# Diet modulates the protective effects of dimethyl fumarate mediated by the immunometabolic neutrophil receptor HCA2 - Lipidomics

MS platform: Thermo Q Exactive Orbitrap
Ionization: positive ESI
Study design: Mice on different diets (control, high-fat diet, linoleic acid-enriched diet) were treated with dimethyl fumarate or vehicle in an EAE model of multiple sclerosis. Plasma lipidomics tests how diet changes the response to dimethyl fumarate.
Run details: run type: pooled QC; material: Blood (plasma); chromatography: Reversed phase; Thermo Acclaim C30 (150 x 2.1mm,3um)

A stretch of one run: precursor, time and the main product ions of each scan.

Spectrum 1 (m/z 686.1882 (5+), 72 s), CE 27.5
239.149 = 69; 243.123 = 49; 245.139 = 6; 261.133 = 6; 265.165 = 7; 269.138 = 17; 283.176 = 82; 285.135 = 6
287.150 = 52; 305.162 = 8; 309.191 = 8; 313.167 = 9; 323.171 = 6; 327.202 = 72; 328.205 = 8; 331.176 = 47
332.179 = 6; 371.228 = 43; 372.233 = 8; 375.202 = 47; 415.255 = 36; 416.260 = 6; 419.229 = 40; 420.235 = 7
455.250 = 6; 459.281 = 29; 463.256 = 29; 503.309 = 19; 507.284 = 13; 547.337 = 9; 551.307 = 10; 1133.672 = 6
1331.752 = 16; 1332.749 = 100; 1333.748 = 61; 1853.873 = 6

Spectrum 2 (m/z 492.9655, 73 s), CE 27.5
89.060 = 100; 91.953 = 88; 461.293 = 37

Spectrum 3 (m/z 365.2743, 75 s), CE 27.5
91.949 = 95; 91.954 = 57; 98.128 = 48; 100.130 = 45; 109.025 = 42; 203.054 = 100; 219.189 = 49; 249.084 = 63
287.760 = 47; 328.111 = 54

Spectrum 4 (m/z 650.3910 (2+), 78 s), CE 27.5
91.953 = 8; 95.050 = 8; 96.922 = 4; 99.044 = 4; 107.071 = 3; 111.044 = 9; 112.896 = 8; 113.060 = 7
114.894 = 4; 131.071 = 7; 133.086 = 100; 137.061 = 4; 140.074 = 4; 140.186 = 4; 151.097 = 5; 155.071 = 8
175.097 = 5; 177.113 = 24; 195.123 = 5; 199.098 = 3; 221.139 = 3; 239.150 = 5; 243.124 = 6; 283.176 = 7
287.149 = 4; 327.203 = 4; 331.176 = 3; 375.201 = 3; 963.525 = 9; 964.033 = 12; 964.529 = 6; 1032.185 = 3
1259.672 = 16; 1260.667 = 66; 1261.669 = 69; 1262.678 = 12

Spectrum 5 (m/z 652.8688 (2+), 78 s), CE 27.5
91.952 = 8; 95.050 = 8; 111.045 = 11; 112.896 = 7; 131.071 = 8; 133.086 = 100; 137.061 = 8; 155.070 = 9
177.113 = 21; 217.105 = 10; 243.124 = 8; 261.132 = 14; 305.158 = 16; 349.185 = 18; 393.211 = 21; 437.238 = 25
453.211 = 9; 481.263 = 28; 497.240 = 8; 525.291 = 17; 569.318 = 8; 741.395 = 9; 785.414 = 8; 829.438 = 10
873.468 = 8; 979.535 = 11; 1023.556 = 22; 1039.528 = 7; 1067.584 = 28; 1068.588 = 7; 1083.559 = 10; 1111.608 = 32
1127.586 = 11; 1128.575 = 7; 1155.638 = 22; 1172.607 = 8

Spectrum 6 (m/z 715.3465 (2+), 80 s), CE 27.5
154.637 = 7; 715.351 = 23; 1391.745 = 100; 1392.742 = 19

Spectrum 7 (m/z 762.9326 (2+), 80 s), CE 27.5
111.044 = 10; 113.060 = 7; 131.071 = 8; 133.086 = 100; 155.071 = 7; 177.113 = 19; 261.132 = 13; 305.157 = 18
349.184 = 27; 393.211 = 27; 437.237 = 33; 481.263 = 32; 525.290 = 37; 569.316 = 29; 613.342 = 15; 657.371 = 9
785.412 = 6; 829.444 = 10; 873.465 = 13; 917.503 = 10; 961.524 = 11; 1005.549 = 10; 1049.576 = 8; 1093.610 = 8
1111.600 = 11; 1124.624 = 9; 1125.122 = 12; 1155.638 = 17; 1199.663 = 27; 1243.695 = 35; 1244.665 = 7; 1287.715 = 39
1288.707 = 7; 1331.740 = 42; 1332.742 = 10; 1375.776 = 26

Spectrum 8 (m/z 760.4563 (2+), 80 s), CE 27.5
111.044 = 5; 113.060 = 6; 117.091 = 3; 131.071 = 8; 133.086 = 100; 137.061 = 5; 155.071 = 8; 157.087 = 2
164.535 = 3; 164.647 = 3; 175.097 = 5; 177.113 = 25; 195.123 = 3; 199.097 = 3; 221.139 = 4; 239.149 = 5
243.123 = 2; 283.176 = 6; 287.150 = 3; 327.202 = 4; 371.230 = 2; 375.203 = 4; 419.228 = 2; 463.256 = 2
1479.799 = 9; 1480.803 = 44; 1481.800 = 48; 1482.804 = 9

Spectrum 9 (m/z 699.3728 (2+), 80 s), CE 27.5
133.086 = 2; 699.380 = 100; 1375.768 = 4; 1376.748 = 1

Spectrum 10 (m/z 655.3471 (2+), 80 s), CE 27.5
91.949 = 1; 133.086 = 4; 177.113 = 1; 655.354 = 100; 963.534 = 1; 964.037 = 1; 1287.718 = 5; 1288.714 = 1

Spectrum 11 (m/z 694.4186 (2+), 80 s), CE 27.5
99.045 = 5; 111.045 = 8; 113.060 = 7; 117.091 = 2; 130.087 = 2; 131.071 = 8; 133.086 = 100; 134.090 = 6
137.060 = 8; 151.097 = 3; 155.071 = 10; 175.097 = 5; 177.113 = 28; 178.117 = 2; 195.124 = 6; 199.098 = 4
201.113 = 2; 221.139 = 4; 239.150 = 7; 243.123 = 5; 283.176 = 7; 287.151 = 5; 327.202 = 5; 331.176 = 4
371.228 = 3; 375.201 = 4; 419.228 = 3; 460.967 = 4; 518.927 = 3; 520.922 = 2; 1347.683 = 3; 1348.696 = 4
1349.724 = 17; 1350.722 = 12

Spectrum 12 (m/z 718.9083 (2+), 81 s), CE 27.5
99.044 = 8; 111.044 = 14; 113.060 = 8; 131.071 = 10; 133.086 = 100; 155.070 = 8; 177.113 = 19; 217.105 = 10
261.131 = 16; 305.157 = 18; 349.185 = 25; 393.211 = 27; 437.237 = 32; 481.263 = 37; 525.290 = 30; 569.316 = 21
613.345 = 10; 741.392 = 8; 785.418 = 8; 829.440 = 13; 873.470 = 10; 917.491 = 11; 961.522 = 9; 1023.560 = 9
1058.563 = 7; 1067.583 = 12; 1111.607 = 24; 1155.638 = 31; 1199.665 = 46; 1200.650 = 7; 1215.641 = 8; 1216.643 = 7
1243.692 = 40; 1244.679 = 7; 1260.649 = 7; 1287.716 = 26

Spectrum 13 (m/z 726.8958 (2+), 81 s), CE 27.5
111.045 = 11; 131.071 = 9; 133.086 = 100; 155.071 = 8; 177.113 = 17; 199.098 = 7; 233.080 = 8; 277.105 = 16
321.133 = 20; 365.158 = 18; 409.185 = 33; 453.210 = 29; 476.942 = 8; 497.238 = 39; 541.265 = 35; 585.289 = 24
629.314 = 14; 757.358 = 9; 801.385 = 7; 845.415 = 13; 889.446 = 12; 933.461 = 13; 977.497 = 12; 1021.515 = 8
1065.542 = 9; 1083.559 = 14; 1127.588 = 26; 1171.613 = 38; 1172.600 = 6; 1215.642 = 52; 1216.641 = 13; 1259.663 = 46
1260.676 = 15; 1303.691 = 36; 1304.668 = 9; 1415.736 = 8

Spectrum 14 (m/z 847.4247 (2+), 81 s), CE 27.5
133.086 = 2; 183.992 = 5; 847.436 = 80; 1655.904 = 100; 1656.894 = 21

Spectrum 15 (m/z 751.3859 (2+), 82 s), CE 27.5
133.086 = 5; 162.647 = 7; 751.394 = 44; 1463.824 = 100; 1464.822 = 24

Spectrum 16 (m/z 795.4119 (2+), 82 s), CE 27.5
133.084 = 2; 172.431 = 5; 795.419 = 57; 1551.876 = 100; 1552.876 = 22

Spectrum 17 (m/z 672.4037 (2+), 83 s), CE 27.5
95.049 = 7; 99.045 = 4; 107.070 = 3; 111.044 = 10; 113.060 = 8; 130.087 = 4; 131.071 = 8; 133.086 = 100
137.061 = 7; 151.096 = 3; 155.071 = 10; 175.097 = 7; 177.113 = 28; 195.123 = 5; 199.097 = 5; 221.140 = 4
225.113 = 2; 239.149 = 9; 243.123 = 6; 283.176 = 10; 287.150 = 5; 327.203 = 6; 331.176 = 4; 371.228 = 2
375.201 = 2; 415.255 = 3; 419.228 = 3; 459.281 = 2; 507.283 = 2; 1304.672 = 4; 1305.703 = 7

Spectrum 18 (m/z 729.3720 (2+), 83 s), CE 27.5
133.084 = 11; 157.755 = 7; 177.113 = 3; 729.380 = 42; 1419.797 = 100; 1420.794 = 25

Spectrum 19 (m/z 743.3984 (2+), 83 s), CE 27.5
133.086 = 2; 185.848 = 1; 743.406 = 100; 1463.817 = 3

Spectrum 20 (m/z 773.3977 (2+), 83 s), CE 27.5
133.085 = 4; 167.539 = 5; 743.911 = 2; 773.406 = 50; 1507.849 = 100; 1508.853 = 25

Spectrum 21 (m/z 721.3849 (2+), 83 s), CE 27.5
133.086 = 3; 177.113 = 1; 721.393 = 100; 1419.797 = 4; 1420.785 = 1

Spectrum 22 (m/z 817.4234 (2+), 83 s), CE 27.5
133.086 = 4; 177.324 = 5; 817.435 = 60; 1595.901 = 100; 1596.901 = 29

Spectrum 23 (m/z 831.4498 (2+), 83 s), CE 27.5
133.085 = 1; 831.459 = 100; 1639.920 = 3

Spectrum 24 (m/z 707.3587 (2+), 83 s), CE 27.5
111.045 = 2; 113.060 = 2; 133.086 = 26; 137.061 = 2; 152.852 = 2; 152.865 = 5; 152.977 = 2; 177.113 = 6
239.151 = 2; 707.368 = 33; 1375.770 = 100; 1376.769 = 28

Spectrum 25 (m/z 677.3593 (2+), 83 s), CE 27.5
95.050 = 1; 99.044 = 1; 111.045 = 1; 113.060 = 1; 117.092 = 1; 130.087 = 1; 131.071 = 1; 133.086 = 9
137.060 = 1; 177.113 = 2; 677.367 = 100; 1331.743 = 4; 1332.728 = 1

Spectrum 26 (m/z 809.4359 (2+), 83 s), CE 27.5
133.086 = 1; 809.446 = 100; 1595.899 = 2

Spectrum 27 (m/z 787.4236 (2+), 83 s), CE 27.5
133.086 = 3; 787.433 = 100; 1551.871 = 4; 1552.880 = 5

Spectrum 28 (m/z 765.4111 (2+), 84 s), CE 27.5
133.087 = 6; 765.419 = 100; 1507.848 = 5; 1508.851 = 5

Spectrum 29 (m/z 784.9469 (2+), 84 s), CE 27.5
111.044 = 7; 131.071 = 8; 133.086 = 100; 175.097 = 6; 177.112 = 20; 261.132 = 12; 305.159 = 15; 349.186 = 19
375.204 = 7; 393.212 = 26; 437.238 = 26; 481.264 = 36; 525.291 = 39; 569.317 = 30; 576.987 = 7; 613.347 = 22
635.333 = 8; 657.373 = 17; 828.921 = 7; 829.443 = 11; 873.468 = 12; 917.485 = 14; 961.529 = 13; 1005.548 = 14
1049.596 = 10; 1155.645 = 14; 1181.650 = 12; 1199.667 = 19; 1243.685 = 30; 1244.701 = 8; 1287.713 = 44; 1331.735 = 42
1332.752 = 8; 1375.768 = 31; 1376.770 = 9; 1419.808 = 30

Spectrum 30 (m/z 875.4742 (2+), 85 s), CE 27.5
128.683 = 1; 133.086 = 2; 142.257 = 1; 143.971 = 1; 169.507 = 1; 170.715 = 1; 192.840 = 1; 244.846 = 1
266.033 = 1; 326.255 = 2; 349.005 = 2; 389.768 = 2; 503.029 = 2; 875.486 = 100
